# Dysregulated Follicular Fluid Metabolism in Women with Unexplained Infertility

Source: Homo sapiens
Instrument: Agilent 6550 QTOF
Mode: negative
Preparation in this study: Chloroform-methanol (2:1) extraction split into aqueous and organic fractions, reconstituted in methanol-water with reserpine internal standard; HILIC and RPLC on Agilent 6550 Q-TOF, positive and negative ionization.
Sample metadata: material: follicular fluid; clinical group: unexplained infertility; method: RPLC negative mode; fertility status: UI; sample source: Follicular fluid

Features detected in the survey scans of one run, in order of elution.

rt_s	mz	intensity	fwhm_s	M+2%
847	493.004	5.3e3	294	-
847	429.001	5.1e3	307	-
849	633.014	4.3e3	305	-
854	281.002	5.7e3	26	-
854	376.998	5.4e3	145	-
854	214.994	5.1e3	294	-
857	116.995	1.1e4	296	-
857	364.998	5.0e3	301	-
857	647.015	4.4e3	309	-
857	231.004	4.3e3	44	-
861	348.998	5.3e3	298	-
861	270.982	5.2e3	70	-
861	258.995	5.0e3	271	-
861	252.993	4.9e3	299	-
861	601.013	4.6e3	294	-
865	571.498	2.5e4	260	-
865	140.995	4.2e3	277	-
869	267.007	5.4e3	55	-
869	371.000	5.1e3	289	-
869	497.007	4.6e3	301	-
869	683.016	4.3e3	294	-
873	244.985	5.2e3	45	-
873	581.007	4.9e3	294	-
873	553.009	4.6e3	292	-
877	573.496	8.6e3	260	-
877	360.998	5.9e3	292	-
877	527.008	4.9e3	299	-
877	571.010	4.6e3	299	-
877	535.007	4.6e3	294	-
881	380.996	7.1e3	305	-
881	631.010	4.4e3	311	-
885	599.529	2.1e4	260	-
885	417.071	5.1e3	247	-
890	194.989	4.9e3	260	-
902	449.002	5.5e3	299	-
906	669.015	4.6e3	298	-
915	513.007	5.0e3	288	-
919	545.008	4.7e3	305	-
932	280.991	6.6e3	148	-
936	290.994	6.0e3	70	-
954	244.991	5.1e3	65	-
972	627.560	4.7e3	256	-
972	665.016	4.5e3	294	-
981	268.800	4.7e3	179	-
982	262.783	5.7e3	183	-
983	322.993	6.9e3	26	-
983	323.011	5.3e3	34	-
988	242.987	1.3e4	260	-
988	266.989	1.2e4	283	-
988	204.990	1.1e4	260	-
988	192.990	1.1e4	254	-
988	254.988	9.9e3	260	-
988	230.989	9.5e3	260	-
988	216.990	9.1e3	271	-
988	356.997	8.4e3	266	-
988	304.990	8.4e3	282	-
988	228.991	8.1e3	266	-
988	292.989	7.8e3	271	-
988	316.992	7.6e3	268	-
988	170.988	7.5e3	260	-
988	298.996	7.4e3	296	-
988	282.982	7.4e3	115	-
988	358.997	7.3e3	292	-
988	340.995	7.0e3	294	-
988	401.002	7.0e3	292	-
988	278.992	6.9e3	197	-
988	419.001	6.9e3	294	-
988	324.995	6.8e3	280	-
988	368.998	6.7e3	282	-
988	374.997	6.6e3	289	-
988	308.997	6.6e3	264	-
988	417.000	6.4e3	299	-
988	244.986	6.4e3	42	-
988	268.993	6.4e3	119	-
988	373.000	6.3e3	292	-
988	342.994	6.3e3	294	-
988	376.998	6.2e3	140	-
988	423.002	6.2e3	292	-
988	351.000	6.1e3	292	-
988	276.994	6.1e3	269	-
988	232.985	6.1e3	275	-
988	326.996	6.1e3	287	-
988	383.002	6.0e3	288	-
988	451.003	6.0e3	294	-
988	386.999	6.0e3	294	-
988	332.996	6.0e3	254	-
988	306.996	5.9e3	94	-
988	178.993	5.9e3	267	-
988	430.998	5.9e3	301	-
988	330.994	5.9e3	213	-
988	363.001	5.9e3	288	-
988	473.002	5.9e3	298	-
988	339.000	5.8e3	202	-
988	300.997	5.8e3	285	-
988	236.993	5.8e3	292	-
988	283.000	5.7e3	108	-
988	405.002	5.6e3	294	-
988	290.987	5.6e3	26	-
988	443.001	5.5e3	292	-
988	262.995	5.5e3	232	-
988	389.001	5.4e3	292	-
988	483.006	5.4e3	292	-
988	352.995	5.4e3	292	-
988	344.998	5.3e3	268	-
988	272.997	5.3e3	270	-
988	310.997	5.3e3	283	-
988	481.001	5.2e3	299	-
988	587.010	5.1e3	301	-
988	569.011	5.1e3	299	-
988	130.992	5.0e3	251	-
988	547.009	5.0e3	296	-
988	154.993	5.0e3	269	-
988	200.998	4.9e3	254	-
988	563.009	4.9e3	294	-
988	427.001	4.8e3	301	-
988	260.996	4.7e3	292	-
988	274.995	4.6e3	271	-
988	603.011	4.4e3	299	-
988	186.998	4.3e3	277	-
988	226.996	4.3e3	271	-
988	707.018	4.2e3	294	-
992	265.148	6.8e4	21	-
992	325.184	4.8e4	21	5
992	311.168	4.0e4	21	-
992	339.200	3.1e4	21	-
992	293.178	2.6e4	245	-
992	421.226	1.9e4	254	-
992	297.153	1.3e4	21	-
992	309.173	1.2e4	40	-
992	180.990	1.2e4	254	-
992	218.990	1.0e4	251	-
992	248.995	7.5e3	292	-
992	220.986	7.2e3	266	-
992	196.986	7.1e3	251	-
992	224.997	6.2e3	262	-
992	353.200	6.0e3	22	-
992	337.205	5.9e3	22	-
992	250.997	5.5e3	269	-
992	270.988	4.9e3	29	-
992	465.304	4.8e3	32	-
992	312.999	4.7e3	292	-
992	222.998	4.5e3	292	-
992	233.002	4.5e3	206	-
992	142.993	4.4e3	263	-
992	146.988	4.4e3	269	-
999	144.869	9.3e4	199	-
999	146.866	8.8e4	198	-
999	130.889	4.5e4	174	45
999	128.892	4.0e4	169	-
999	148.863	2.7e4	199	-
999	153.868	2.2e4	141	-
999	256.766	1.6e4	21	-
999	155.910	1.6e4	17	-
999	155.865	1.4e4	134	20
999	157.908	1.2e4	17	-
999	254.769	8.7e3	29	-
999	258.763	8.7e3	25	-
999	150.860	4.8e3	197	-
999	260.761	4.6e3	30	-
1003	197.808	4.7e5	23	-
1003	195.811	3.8e5	23	-
1003	199.805	2.0e5	23	19
1003	160.842	1.8e5	67	99
1003	164.836	5.8e4	242	-
1003	172.840	5.3e4	12	-
1003	174.838	4.6e4	19	29
1003	170.833	3.0e4	33	-
1003	134.894	2.6e4	154	-
1003	168.836	1.9e4	33	-
1003	193.815	1.7e4	23	-
1003	166.834	1.2e4	208	-
1003	136.891	1.0e4	134	-
1003	158.846	9.5e3	67	-
1003	198.808	8.2e3	23	-
1003	196.811	7.1e3	23	-
1003	163.839	5.1e3	33	-
1003	159.845	5.0e3	181	-
1003	115.920	4.5e3	197	-
1003	116.928	4.3e3	31	-
1009	737.536	5.1e3	27	42
1016	558.331	1.3e4	20	35
1016	154.898	1.3e4	48	-
1016	156.895	9.7e3	48	-
1016	508.341	6.2e3	20	-
1019	530.302	4.5e4	17	29
1019	480.310	2.8e4	17	5
1019	554.302	1.3e4	17	-
1019	556.309	9.0e3	17	-
1019	504.309	7.6e3	17	-
1024	224.061	4.6e3	24	-
1031	134.865	4.5e3	45	-
1045	154.881	5.1e3	11	-
1048	150.886	1.5e4	17	-
1048	152.883	1.2e4	16	-
1048	134.917	4.5e3	24	-
1053	174.921	5.3e3	37	-
1055	192.931	5.8e3	43	-
1055	142.949	4.7e3	29	-
1056	132.920	5.5e3	37	-
1057	156.955	7.6e3	43	20
